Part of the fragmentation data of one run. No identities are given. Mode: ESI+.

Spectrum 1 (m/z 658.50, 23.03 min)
221.0427 33
265.1021 43
271.1442 38
309.1224 30
315.1970 52
459.2495 110
641.3409 999
642.3948 144

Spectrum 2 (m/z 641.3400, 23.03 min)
177.0642 166
221.1218 327
223.1256 71
227.1917 217
239.2650 51
265.1789 322
267.0075 49
271.1100 440
306.8740 36
309.2068 310
315.0084 673
327.2971 56
353.1718 157
371.3655 207
377.4001 59
397.2110 111
403.1397 49
415.2767 125
421.3279 117
441.2260 80
459.2969 999
465.3173 118
474.5797 36
509.3837 106
553.4110 385
580.6247 32
597.4676 328
622.6711 44
627.2148 38

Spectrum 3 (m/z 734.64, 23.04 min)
236.2153 168
456.4263 533
457.4574 194
474.4638 316
475.4448 144
476.4537 53
477.5491 118
478.4086 876
479.3964 228
480.3815 31
494.4150 52
495.5694 123
496.4263 999
497.3969 268
498.4670 34
593.5009 133
594.4856 42

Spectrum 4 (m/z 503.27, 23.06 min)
175.0356 154
177.0747 999
218.9947 40
221.0399 306
239.0986 51
265.2140 455
282.9891 41
309.2991 449
311.2357 44
327.0783 152
353.2291 218
371.3224 264
397.1978 183
415.2778 886
441.3124 80
442.2950 33
459.2937 825
485.2612 185

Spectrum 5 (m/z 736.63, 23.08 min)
236.0901 268
237.1801 76
456.4297 617
457.3823 429
458.3469 101
474.4719 273
475.4468 276
476.5670 53
478.3660 467
479.4642 910
480.4403 659
481.5386 183
496.4171 611
497.4099 999
498.4200 811
499.4391 212
593.6472 38
594.5081 289
595.5049 667
596.5224 125
719.5246 47
724.5573 30

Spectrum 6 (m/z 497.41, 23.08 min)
236.1930 135
237.1915 37
478.4110 514
479.4059 999
480.3791 653

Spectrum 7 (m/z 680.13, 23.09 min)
291.2575 32
535.1465 30
537.5082 132
538.4739 32
618.3166 98
619.1711 55
623.4274 78
643.3918 32
646.3882 50
647.3774 192
661.3194 999
662.3622 244
668.3275 40
678.4642 101

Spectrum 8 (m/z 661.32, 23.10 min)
191.0446 43
193.0684 57
223.1894 47
291.2885 393
309.2975 64
319.2637 63
334.8034 96
343.2265 96
361.1703 75
379.2298 83
380.0741 66
393.3218 67
415.7873 47
425.2595 73
441.1799 64
445.2372 47
467.3835 121
469.2977 57
485.2230 62
493.3198 147
529.4974 48
535.2435 310
549.2427 382
550.4133 46
555.1835 102
563.5508 65
573.2052 103
591.3930 44
601.4199 60
605.4567 999
606.4378 293
617.3732 224
618.3332 478
640.6663 82
643.4033 122
644.3254 57

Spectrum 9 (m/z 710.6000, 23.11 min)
236.1413 253
428.3817 68
446.4095 57
454.3665 965
455.4384 279
456.3955 658
457.4769 158
472.3929 999
473.3483 245
474.4461 509
475.4219 117
481.4269 36
482.5607 54
499.4932 42
500.4884 50
569.4421 101
664.4003 194
665.3983 44
693.3892 30

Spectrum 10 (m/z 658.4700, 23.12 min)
265.2223 32
309.2394 35
315.0999 64
459.2822 153
553.3525 30
597.3545 30
640.7664 96
641.3967 999
642.4415 203

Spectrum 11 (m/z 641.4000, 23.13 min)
177.0858 152
221.1078 292
223.1875 39
227.1381 221
265.1335 220
267.1587 71
271.1528 272
309.1458 167
311.2834 37
315.2267 413
327.1604 32
353.2404 230
359.3390 59
371.3003 125
377.2777 45
397.1094 68
415.3542 177
421.2688 71
441.2534 58
453.4362 45
459.3132 999
465.5288 57
466.5521 33
491.2701 38
509.3091 36
553.3653 252
597.2829 342
623.3084 42

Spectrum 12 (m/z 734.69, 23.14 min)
236.1745 188
456.3866 557
457.4532 198
474.3456 408
475.4461 159
476.4339 88
477.5184 191
478.4109 862
479.3828 278
494.4213 85
495.4033 160
496.4453 999
497.4323 271
592.7358 46
593.4736 339
594.4280 80

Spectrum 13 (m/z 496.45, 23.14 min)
236.1998 100
477.3495 146
478.4390 999
479.4121 225

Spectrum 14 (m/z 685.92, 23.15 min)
221.1035 52
236.1982 118
255.2407 437
266.9902 73
341.1655 445
342.0942 130
343.1459 88
355.1287 209
356.0926 54
358.6532 55
411.3513 95
429.1974 999
430.1639 477
431.1042 168
444.9766 56
446.4327 518
447.3602 127
448.4494 68
455.4246 139
456.3728 486
457.3900 143
467.3472 55
472.3481 57
473.4169 208
474.4406 457
475.4763 85
543.4164 504
544.4476 194
545.4837 466
625.4468 50
641.5086 87
654.4599 52
666.5552 48
667.5612 111
668.8051 170
669.4294 536

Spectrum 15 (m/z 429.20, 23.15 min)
144.0959 78
341.0567 999
342.0291 271
358.7622 140

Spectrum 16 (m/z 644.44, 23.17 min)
257.1992 36
265.0897 44
301.2615 37
459.3367 174
627.3469 999
628.4649 121

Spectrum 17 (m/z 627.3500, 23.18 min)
175.1176 48
177.0830 203
213.2421 52
220.9625 388
223.2443 96
257.2403 478
265.0805 277
267.2444 66
283.2639 43
301.1127 545
309.2227 229
327.3494 59
345.1242 54
353.1401 258
363.3789 48
371.4315 133
388.9424 31
397.0701 55
415.2805 107
441.2008 33
451.2384 56
459.1962 999
495.0951 65
521.0449 38
539.3842 250
583.3819 337
595.2324 30
618.2641 67

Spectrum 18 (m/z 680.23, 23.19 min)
291.3111 49
383.9979 33
537.5239 69
567.3860 41
591.3163 44
593.3604 57
605.4214 53
618.2847 83
619.3124 99
623.3212 103
637.4798 53
643.1172 54
644.2073 45
646.6958 32
647.3687 158
648.5242 87
660.7862 181
661.3868 999
662.3599 382
663.3947 59
667.6014 34
678.4795 75

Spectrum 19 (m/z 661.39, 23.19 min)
209.1001 42
220.9236 121
243.1038 67
247.2650 96
263.0750 48
268.0645 58
281.1243 48
291.2872 527
309.1121 50
323.1583 43
335.2465 173
353.0409 85
397.2705 87
423.1467 87
425.2527 72
442.9543 84
469.9200 43
485.5263 42
531.4932 40
535.3271 281
536.5456 47
544.8525 145
549.3334 392
573.4047 280
601.0240 63
603.5417 50
605.4462 999
606.7122 148
617.5324 280
618.2457 292
619.3974 37
634.7942 78
643.2472 102
644.0352 39
652.1656 49
655.6169 71

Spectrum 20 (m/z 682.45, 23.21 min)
236.2235 163
428.4271 450
429.4250 72
446.3647 273
447.4774 54
454.3785 886
455.4019 196
472.4512 999
473.4598 186
664.3901 795
665.4644 33

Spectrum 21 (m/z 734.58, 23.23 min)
236.1974 202
456.3415 593
457.4309 267
473.5751 31
474.4348 347
475.4267 173
476.3511 105
477.5654 185
478.4660 821
479.5118 226
480.3723 31
494.4327 77
495.4672 152
496.4486 999
497.4672 232
498.4161 37
592.6714 58
593.5298 505
594.5078 43

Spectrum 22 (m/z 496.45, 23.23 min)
236.1343 99
477.4014 165
478.4073 999
479.4677 252

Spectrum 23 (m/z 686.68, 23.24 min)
255.2970 657
341.0805 145
342.0428 115
343.0562 113
355.2058 69
356.1146 56
387.2111 40
415.3173 32
429.0430 304
430.0709 373
431.0903 292
432.1035 68
446.3148 53
447.4558 61
456.4180 32
457.4246 47
458.9037 38
474.3863 53
475.4070 93
503.3787 36
543.6420 36
544.5620 263
545.4809 750
546.5572 75
625.4993 41
651.1053 999
667.6079 52
669.1805 806
670.3834 162
676.6778 30

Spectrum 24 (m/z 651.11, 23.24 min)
283.3531 45
308.7951 37
488.7241 42
542.7516 34
564.3387 46
575.1563 82
579.1749 280
606.2664 53
607.2247 453
619.1555 471
621.3508 32
623.0563 426
631.6600 39
633.3098 999
643.6531 68

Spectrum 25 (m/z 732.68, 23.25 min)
236.1430 254
237.1954 33
454.3325 232
455.4984 119
456.4264 845
457.3989 244
459.2971 45
472.3950 164
473.4390 110
474.4055 724
475.5007 203
476.4140 999
477.3784 327
478.4681 217
479.4064 61
494.3899 983
495.4101 248
496.4090 275
497.3872 65
591.4781 346
592.5118 49
645.5584 84
646.6204 33
671.2369 36
713.4858 41
714.4299 104
715.3992 60

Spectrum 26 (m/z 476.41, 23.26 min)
144.0286 737
145.0982 60
162.1574 68
200.1717 182
201.2535 37
218.2309 58
389.2692 122
390.2030 53
431.7345 102
432.3989 426
433.3431 61
457.4997 999

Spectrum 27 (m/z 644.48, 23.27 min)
257.2411 36
265.1711 40
301.1585 52
309.2095 35
459.2775 134
627.3727 999
628.3330 149

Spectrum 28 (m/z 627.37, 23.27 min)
177.1110 275
212.8355 66
219.0540 37
221.2211 364
223.0915 34
257.1613 421
265.0667 195
267.2589 60
283.2108 45
293.3076 39
301.1159 554
309.0012 263
327.2266 102
353.2328 163
363.2964 52
371.2908 91
397.0865 73
407.2813 79
415.2517 75
433.1741 57
441.2651 64
451.5035 38
459.3215 999
495.2241 54
521.3345 51
539.3101 282
583.3143 479
607.6747 31
609.1385 33

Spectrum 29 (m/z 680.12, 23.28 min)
291.2571 32
537.4787 62
567.2501 39
591.5660 33
618.2162 33
619.2237 55
623.5231 65
647.4185 110
661.3347 999
662.3361 257
663.3918 31
678.4770 57

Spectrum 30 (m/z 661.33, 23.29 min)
211.1032 39
235.1694 80
247.2553 125
265.1609 36
277.2976 33
280.3428 37
291.2127 497
299.3533 47
319.1335 101
327.4052 35
335.1100 179
343.3175 97
353.1046 129
443.2733 43
469.3467 103
485.3708 43
491.1497 56
513.3395 122
535.3408 158
542.7830 42
545.0871 103
549.3369 443
557.4463 32
567.2508 54
573.3761 125
605.3935 999
606.5362 213
615.5771 94
617.2962 179
618.3501 254
624.9794 45
641.1490 34
642.7801 98
643.7044 57
644.4980 127
652.9495 72

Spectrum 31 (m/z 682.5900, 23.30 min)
236.1297 161
428.4088 460
429.3898 105
446.4171 288
447.5214 65
454.4107 828
455.4225 197
472.3825 999
473.4703 233
664.3786 656
665.3826 97

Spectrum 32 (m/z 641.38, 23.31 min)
177.0796 156
195.2349 41
218.9751 30
221.0213 233
227.1564 746
239.0767 30
265.1127 348
267.2995 35
271.1637 278
283.1788 52
309.0917 348
315.1318 538
353.1960 261
355.2545 41
358.9698 59
371.2599 95
377.2458 110
397.0230 130
415.3517 236
421.3494 109
459.2973 999
465.4172 99
473.4446 30
490.8340 62
494.9448 38
509.2637 133
553.2429 291
596.8248 55
597.4370 539
598.1760 52
611.2382 36
613.3790 40
622.7322 75

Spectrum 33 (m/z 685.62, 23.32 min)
236.1861 77
255.3029 162
267.0234 61
341.0093 372
342.0469 111
355.0781 167
356.1252 48
358.7885 43
411.3481 42
429.1617 999
430.1622 415
431.1402 99
446.3805 245
447.4260 113
448.4327 72
454.4120 104
455.3991 273
456.3914 357
457.4540 54
467.4767 58
472.3661 134
473.4238 298
474.4841 435
475.3827 64
543.4455 756
544.3860 256
545.4203 43
666.2816 51
667.4169 66
668.5626 47
669.3253 130
676.5147 31

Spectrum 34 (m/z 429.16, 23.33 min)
144.0462 47
340.9934 999
342.0179 201
358.6765 132
359.7811 32

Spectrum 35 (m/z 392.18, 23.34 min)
147.0329 116
148.0166 44
294.2651 999
295.3346 115
312.2098 834
313.2978 86
374.1790 534
375.2804 54

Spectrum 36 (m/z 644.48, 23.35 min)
257.1839 34
265.0950 36
301.1074 54
459.3226 132
539.3566 31
583.3970 37
627.2935 999
628.3195 124

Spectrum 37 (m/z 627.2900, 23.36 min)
175.1424 32
177.0689 285
179.1765 45
195.1638 34
212.8328 48
221.0955 259
223.2061 113
257.1290 657
265.1624 402
267.1470 74
283.1906 70
301.1257 701
309.1458 406
327.1470 32
337.0422 56
353.2617 146
363.2979 88
371.2104 119
388.8379 39
397.0621 117
407.2491 86
415.3154 191
441.1573 85
451.3508 125
459.3088 999
477.2997 98
495.5458 111
521.1911 68
539.2581 437
583.2935 562
593.6485 70
608.5732 48
609.4307 131

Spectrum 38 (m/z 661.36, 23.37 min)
208.8043 35
221.1093 59
235.1732 100
247.1781 185
255.1389 50
265.1992 127
291.2126 712
309.1932 62
314.0197 43
315.0637 39
335.2214 135
336.0891 36
343.2768 99
353.3005 52
359.4431 85
361.3364 102
379.2782 36
423.1035 42
425.4086 74
441.2156 85
465.4738 51
467.2089 51
485.2784 102
510.9431 71
535.2930 308
545.0713 62
548.6663 62
549.5559 264
573.4083 197
583.7508 45
605.3743 999
606.5704 113
617.3006 299
618.3179 348
642.5074 58
645.4490 41

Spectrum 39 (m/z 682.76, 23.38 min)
236.1243 159
428.3562 462
429.3840 99
446.3891 261
447.3450 62
454.4239 876
455.4108 207
472.3924 999
473.4157 246
664.3492 647
665.3634 204

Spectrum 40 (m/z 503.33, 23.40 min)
175.1295 179
177.1059 999
218.8813 59
220.9794 466
223.1215 62
239.2035 42
265.1359 444
267.0968 31
283.1751 197
293.0699 41
309.1467 618
327.0821 154
353.2312 291
371.2814 228
397.2534 246
415.3094 823
441.1723 98
459.2278 658
485.2389 68

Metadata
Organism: Pelagomonas sp.
Mass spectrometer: LTQ XL
Preparation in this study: Total lipid extracts of phytoplankton cultures analysed by LC-MS on an LTQ XL in positive ion mode.
Extract: total lipid extract
Medium: iron-free medium
Strain: CCMP1756
Method: LTQ XL, positive mode
Data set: Eukaryotic marine phytoplankton cultures total lipid extracts positive mode
